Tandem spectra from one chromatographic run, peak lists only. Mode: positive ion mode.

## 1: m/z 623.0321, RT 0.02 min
Product m/z	relative abundance
289.925	5
331.938	9
351.947	5
373.954	4
393.960	17
413.968	10
415.965	12
455.980	15
457.976	5
475.988	14
477.983	29
540.003	74
541.007	10
558.014	29
559.019	4
623.032	100

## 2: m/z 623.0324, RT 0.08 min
Product m/z	relative abundance
289.927	5
331.939	8
351.945	6
393.961	17
413.967	9
415.963	11
455.979	14
457.974	5
475.988	18
477.984	29
478.982	4
540.003	81
541.008	8
558.014	28
623.032	100

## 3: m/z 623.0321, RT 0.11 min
Product m/z	relative abundance
289.925	4
331.940	7
351.947	7
393.961	14
413.968	10
415.964	10
455.980	16
457.977	5
475.988	17
477.984	29
478.985	4
540.003	78
541.006	10
558.014	30
623.032	100

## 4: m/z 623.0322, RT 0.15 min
Product m/z	relative abundance
289.925	5
331.939	6
351.947	6
393.960	18
413.967	8
415.964	9
455.980	14
457.975	5
475.987	15
477.983	28
540.003	75
541.005	9
558.013	28
623.032	100

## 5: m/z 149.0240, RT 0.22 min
Product m/z	relative abundance
69.002	3
83.995	12
84.031	100
85.034	11
104.990	4

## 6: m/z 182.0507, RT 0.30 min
Product m/z	relative abundance
90.900	3
91.006	100
92.009	8
95.002	35
103.008	3
107.005	23
109.020	4
114.943	4
116.866	6
118.024	11
119.008	54
120.010	3
123.003	51
123.951	18
134.881	26
136.037	64
140.976	5
147.008	6
150.915	6
152.895	14
167.920	4
168.927	3

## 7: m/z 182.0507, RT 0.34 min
Product m/z	relative abundance
91.006	100
95.001	27
98.929	15
98.957	6
105.000	7
107.005	18
116.868	11
118.980	10
119.007	38
122.957	7
123.003	40
123.950	14
134.882	29
136.037	66
140.978	10
147.007	8
152.896	14
156.996	7
158.975	7
160.967	7
167.921	10
167.948	7

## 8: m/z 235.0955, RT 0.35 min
Product m/z	relative abundance
90.902	6
98.929	100
110.027	59
116.944	47
132.919	39
134.959	22
142.918	22
146.023	18
148.935	29
149.924	6
150.933	45
152.973	5
166.950	23
168.946	6
176.959	16
177.907	5
192.931	10
194.971	7
195.919	11
212.984	5
217.083	6
235.094	18

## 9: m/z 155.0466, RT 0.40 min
Product m/z	relative abundance
60.955	6
63.943	4
70.011	4
70.904	16
72.884	25
78.970	100
82.014	13
84.991	5
88.920	6
90.899	43
94.962	6
100.897	25
103.970	5
106.919	4
108.915	7
115.961	4
127.047	20
132.919	32
142.915	4
150.934	26
155.046	13

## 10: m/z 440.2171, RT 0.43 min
Product m/z	relative abundance
70.010	8
127.046	5
136.040	4
140.045	8
141.029	4
145.062	6
155.046	5
157.072	4
158.061	11
175.089	6
212.114	3
213.096	7
215.959	5
237.110	8
255.123	32
256.127	6
266.092	4
283.129	4
312.150	8
397.228	3
423.192	6
440.216	100

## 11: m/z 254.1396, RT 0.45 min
Product m/z	relative abundance
98.014	7
98.929	37
110.028	4
116.944	17
125.030	21
132.920	21
134.958	9
142.916	6
148.936	8
150.932	22
155.939	5
166.949	4
167.086	24
173.955	4
176.959	7
192.934	4
194.100	7
194.972	7
195.084	100
196.089	7
210.946	5
254.140	9

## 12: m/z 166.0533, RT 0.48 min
Product m/z	relative abundance
79.003	6
91.006	9
93.022	7
103.009	83
104.012	8
105.000	4
107.004	2
118.023	2
119.032	3
120.039	100
121.043	10

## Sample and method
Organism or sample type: Bifidobacterium longum subsp. infantis
Instrument: impact HD
Extract: 50% methanol-water
Strain: ATCC 15697
Setting: anaerobic
Medium: diluted BHI
Time: 48 h
Treatment: chemical mixture
Study: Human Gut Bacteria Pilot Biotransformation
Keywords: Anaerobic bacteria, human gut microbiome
